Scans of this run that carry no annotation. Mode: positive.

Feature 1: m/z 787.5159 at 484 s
peaks = [(787.516,100),(310.926,1),(226.949,1)]

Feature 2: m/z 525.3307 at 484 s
peaks = [(525.330,100),(523.359,97),(283.262,5)]

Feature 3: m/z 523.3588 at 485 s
peaks = [(523.359,100),(333.190,1),(284.269,2),(283.261,7)]

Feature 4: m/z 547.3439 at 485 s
peaks = [(547.343,100),(545.401,3),(307.258,3),(283.258,3),(226.947,2),(216.918,4),(128.951,2)]

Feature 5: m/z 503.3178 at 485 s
peaks = [(503.317,100),(307.259,1),(284.265,1),(283.262,6)]

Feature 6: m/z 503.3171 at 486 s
peaks = [(503.317,100),(284.263,1),(283.261,4)]

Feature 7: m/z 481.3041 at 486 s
peaks = [(481.303,100),(479.333,15),(284.264,2),(283.262,8),(216.920,1)]

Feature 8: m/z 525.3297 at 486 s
peaks = [(525.330,100),(523.358,47),(522.322,4),(283.266,6),(128.953,6)]

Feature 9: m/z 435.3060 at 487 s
peaks = [(435.306,100),(283.260,12)]

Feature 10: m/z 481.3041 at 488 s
peaks = [(481.303,100),(479.333,4),(284.262,1),(283.260,4),(128.953,1),(90.976,1)]

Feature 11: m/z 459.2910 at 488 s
peaks = [(459.291,100),(457.347,2),(456.437,2),(284.268,3),(283.262,13),(184.981,2),(128.949,2),(89.058,2)]

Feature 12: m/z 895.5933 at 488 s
peaks = [(895.593,100)]

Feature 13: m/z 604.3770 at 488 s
peaks = [(604.376,100),(310.281,1),(309.276,2),(200.949,1)]

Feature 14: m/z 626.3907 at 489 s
peaks = [(626.391,100),(624.030,24),(623.028,95),(622.025,5),(560.354,5),(541.008,10),(540.005,5),(226.946,7),(216.923,5),(158.964,4)]

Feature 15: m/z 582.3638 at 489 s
peaks = [(582.363,100),(310.279,1),(309.278,2)]

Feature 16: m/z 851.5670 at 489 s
peaks = [(851.567,100)]

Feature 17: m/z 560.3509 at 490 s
peaks = [(560.350,100),(310.279,1),(309.277,4)]

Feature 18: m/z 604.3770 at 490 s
peaks = [(604.376,100),(539.338,4),(538.840,6),(538.338,15),(309.272,5),(307.264,4),(226.949,2),(216.919,6),(200.949,8)]

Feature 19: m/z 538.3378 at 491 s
peaks = [(538.337,100),(310.279,1),(309.277,4),(200.950,1)]

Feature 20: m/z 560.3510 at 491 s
peaks = [(560.350,100),(419.221,1),(309.278,2)]

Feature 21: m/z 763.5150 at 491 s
peaks = [(763.515,100)]

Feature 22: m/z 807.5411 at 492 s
peaks = [(807.541,100),(805.003,1),(804.522,1)]

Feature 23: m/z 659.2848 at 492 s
peaks = [(659.284,100),(657.431,3),(657.366,4),(657.072,4),(656.434,4),(627.404,3),(626.371,3),(612.693,5),(612.367,6),(391.165,3),(200.950,11)]

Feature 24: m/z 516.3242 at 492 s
peaks = [(516.323,100),(310.279,1),(309.275,4)]

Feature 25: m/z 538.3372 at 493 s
peaks = [(538.336,100),(309.278,3),(200.951,9),(128.952,1)]

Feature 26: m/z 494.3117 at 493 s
peaks = [(494.310,100),(310.283,1),(309.276,4)]

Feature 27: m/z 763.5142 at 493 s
peaks = [(763.514,100),(761.494,1),(760.977,1),(760.488,2),(731.466,1),(730.451,2),(716.435,1),(384.853,1),(311.290,1),(226.950,6),(216.922,1),(200.949,1)]

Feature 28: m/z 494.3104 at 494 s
peaks = [(494.310,100),(310.279,1),(309.276,3),(226.947,1)]

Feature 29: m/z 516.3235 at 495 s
peaks = [(516.323,100),(309.276,7),(128.952,3)]

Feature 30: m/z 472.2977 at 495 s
peaks = [(472.296,100),(362.795,1),(310.276,1),(309.277,7),(307.107,1),(243.114,1),(200.951,4),(135.116,1),(89.056,1)]

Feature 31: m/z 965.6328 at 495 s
peaks = [(965.634,100),(964.088,1),(352.892,1),(310.281,1),(309.275,1),(226.950,2)]

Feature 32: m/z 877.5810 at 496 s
peaks = [(877.581,100)]

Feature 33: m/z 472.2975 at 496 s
peaks = [(472.294,100),(200.950,32)]

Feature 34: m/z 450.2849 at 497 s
peaks = [(450.283,100),(449.324,60)]

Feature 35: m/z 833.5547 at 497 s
peaks = [(833.555,100)]

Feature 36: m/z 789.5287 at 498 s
peaks = [(789.529,100)]

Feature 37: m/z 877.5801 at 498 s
peaks = [(877.581,100),(876.042,2),(875.561,2),(857.193,1),(856.861,1),(226.951,1)]

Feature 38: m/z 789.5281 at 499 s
peaks = [(789.528,100)]

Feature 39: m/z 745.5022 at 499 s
peaks = [(745.502,100)]

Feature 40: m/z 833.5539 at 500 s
peaks = [(833.554,100),(832.016,7),(831.514,8),(830.495,2),(813.837,4),(813.498,4),(813.167,9),(812.839,8),(701.475,3),(401.297,2),(307.264,1),(226.948,5),(174.951,1),(158.962,3)]

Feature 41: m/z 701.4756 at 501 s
peaks = [(701.476,100)]

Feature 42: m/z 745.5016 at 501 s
peaks = [(745.501,100),(743.960,1),(743.460,1)]

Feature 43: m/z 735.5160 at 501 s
peaks = [(735.518,100),(733.952,2),(733.471,2),(733.189,1),(732.486,3),(732.434,2),(715.426,1),(699.939,1),(402.300,1),(336.929,1),(309.276,4),(308.265,2),(307.260,3),(264.932,1),(226.952,1),(216.920,2),(200.949,5),(158.960,1),(133.087,1),(121.100,1)]

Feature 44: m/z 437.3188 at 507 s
peaks = [(437.319,100),(435.303,46)]

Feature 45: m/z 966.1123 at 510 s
peaks = [(966.113,100),(963.602,4),(941.232,2),(930.058,2),(929.583,2),(899.565,2),(488.886,2),(430.906,2),(420.897,2),(381.286,2),(336.921,2),(308.263,4),(307.261,10),(226.947,12),(216.919,2),(200.952,3),(158.961,3)]

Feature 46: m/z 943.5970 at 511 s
peaks = [(943.597,100),(940.568,1),(913.559,1),(896.213,1),(336.934,2),(307.259,9),(226.949,4),(200.952,3),(177.107,2),(158.956,1),(140.065,1),(133.082,1)]

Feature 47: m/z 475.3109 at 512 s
peaks = [(475.313,22),(364.187,10),(363.183,32),(252.067,5),(251.062,100),(200.949,6),(171.095,23),(120.964,26)]

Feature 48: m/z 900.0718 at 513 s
peaks = [(900.074,100),(898.560,1),(898.070,1),(897.576,1),(896.867,1),(896.203,1),(850.997,1),(488.873,1),(420.877,1),(352.891,1),(308.265,1),(307.258,4),(294.940,1),(227.197,1),(226.949,4),(216.918,1),(200.950,1),(158.960,4),(90.974,2)]

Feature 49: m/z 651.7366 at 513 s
peaks = [(651.737,19),(649.906,63),(649.406,100)]

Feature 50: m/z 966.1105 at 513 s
peaks = [(966.110,100),(964.607,3),(962.589,2),(940.904,3),(901.073,2),(900.574,8),(900.083,10),(899.576,8),(878.581,3),(624.855,2),(488.887,3),(436.868,4),(362.921,2),(336.919,2),(307.257,4),(226.948,11),(216.918,3),(200.950,2),(158.961,3)]

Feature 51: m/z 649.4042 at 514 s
peaks = [(649.406,100),(646.461,4),(646.388,4),(645.899,4),(615.417,4),(613.339,2),(320.853,2),(312.292,2),(311.291,4),(200.948,2),(158.962,3)]

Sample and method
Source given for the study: Marine Sediment
Mass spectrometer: impact
Sample: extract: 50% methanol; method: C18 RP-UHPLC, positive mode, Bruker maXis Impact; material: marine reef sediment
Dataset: SEED Sediment Samples Dec 2018
Tags: Marine Sediment, Reef, Soil
Accession: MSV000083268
